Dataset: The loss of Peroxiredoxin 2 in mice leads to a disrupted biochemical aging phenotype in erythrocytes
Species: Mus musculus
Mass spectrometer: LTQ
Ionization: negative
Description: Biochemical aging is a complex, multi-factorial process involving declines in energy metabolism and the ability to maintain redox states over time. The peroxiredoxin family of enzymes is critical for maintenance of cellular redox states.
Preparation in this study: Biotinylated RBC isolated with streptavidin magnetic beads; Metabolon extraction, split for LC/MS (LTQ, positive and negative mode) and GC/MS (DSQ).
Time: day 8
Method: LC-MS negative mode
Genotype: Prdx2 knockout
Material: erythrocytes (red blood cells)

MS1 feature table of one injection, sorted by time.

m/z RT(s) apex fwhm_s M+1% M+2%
343.3 266 1.3e3 5 - -
257.3 267 1.1e4 3 22 -
328.0 267 2.9e3 4 - -
300.5 267 2.7e3 5 - -
362.2 267 2.2e3 5 - -
462.0 267 2.0e3 7 - -
424.0 267 1.8e3 1 - -
468.3 267 1.7e3 2 - -
402.0 267 1.7e3 8 - -
498.9 267 1.5e3 9 - -
302.1 267 1.5e3 9 - -
262.2 267 3.3e3 3 - -
329.1 267 3.2e3 5 - -
234.3 267 2.7e3 3 - -
472.1 267 2.4e3 2 - -
564.4 267 2.2e3 3 - -
367.4 267 2.2e3 3 - -
246.1 267 2.0e3 8 - -
558.4 267 2.0e3 3 - -
263.2 267 1.9e3 8 - -
461.1 267 1.6e3 4 - -
413.0 267 1.4e3 2 - -
608.5 267 1.3e3 4 - -
239.1 268 1.1e4 2 23 -
347.9 268 3.7e3 2 - -
272.3 268 2.1e3 12 - -
669.9 268 1.8e3 5 - -
315.2 268 1.5e3 5 - -
458.7 268 1.5e3 4 - -
426.8 268 1.4e3 3 - -
361.7 268 1.4e3 2 - -
425.6 268 1.3e3 7 - -
475.5 268 1.3e3 4 - -
425.0 268 1.8e3 2 - -
397.3 268 1.7e3 5 - -
617.5 268 1.6e3 6 - -
518.1 268 1.5e3 4 - -
348.8 268 1.5e3 3 - -
490.6 268 1.4e3 6 - -
464.2 268 1.4e3 11 - -
643.7 268 1.4e3 5 - -
485.8 268 1.3e3 4 - -
371.3 268 2.2e3 5 - -
370.4 268 2.1e3 9 - -
314.3 268 2.1e3 4 - -
287.3 268 2.0e3 3 - -
354.6 268 1.7e3 4 - -
428.5 268 1.6e3 8 44 -
357.8 268 1.5e3 6 - -
519.6 268 1.5e3 6 - -
144.3 269 6.6e3 5 - -
502.2 269 4.4e3 13 - -
345.2 269 2.6e3 5 - -
600.9 269 1.6e3 2 49 -
391.0 269 1.6e3 5 - -
522.8 269 1.5e3 12 - -
328.6 269 4.2e3 4 - -
462.5 269 2.1e3 14 - -
427.6 269 2.0e3 3 - -
673.2 269 1.9e3 3 68 -
247.0 269 1.8e3 12 - -
440.6 270 5.1e3 4 44 -
257.9 270 1.9e3 4 - -
291.1 270 1.5e3 8 - -
353.6 270 1.4e3 7 - -
433.7 270 1.4e3 5 - -
252.5 270 3.6e3 6 - -
273.0 270 2.4e3 7 - -
406.5 270 1.9e3 9 - -
377.3 270 1.8e3 4 - -
435.4 270 1.7e3 13 - -
454.9 270 1.7e3 8 - -
393.3 270 1.6e3 1 - -
415.0 270 1.5e3 6 - -
488.7 270 1.5e3 5 - -
594.1 270 1.4e3 3 - -
596.1 270 1.3e3 2 - -
467.8 270 1.3e3 4 - -
252.2 271 2.8e3 10 - -
294.2 271 2.5e3 4 - -
447.8 271 1.9e3 6 - -
470.8 271 1.6e3 2 - -
293.2 271 5.1e3 2 - -
479.9 271 2.2e3 4 - -
446.4 271 1.7e3 4 - -
414.3 271 1.7e3 13 - -
585.5 271 1.6e3 4 - -
690.6 271 1.5e3 5 - -
688.3 271 1.5e3 2 - -
458.2 272 3.6e3 5 - -
194.6 272 2.9e3 4 - -
412.2 272 2.5e3 4 - -
366.7 272 2.0e3 3 - -
368.8 272 1.6e3 3 - -
646.5 272 1.5e3 3 - -
517.0 272 1.4e3 10 - -
515.9 272 1.4e3 8 - -
523.9 272 2.4e3 6 - -
140.3 272 2.3e3 15 - -
400.2 272 2.0e3 4 - -
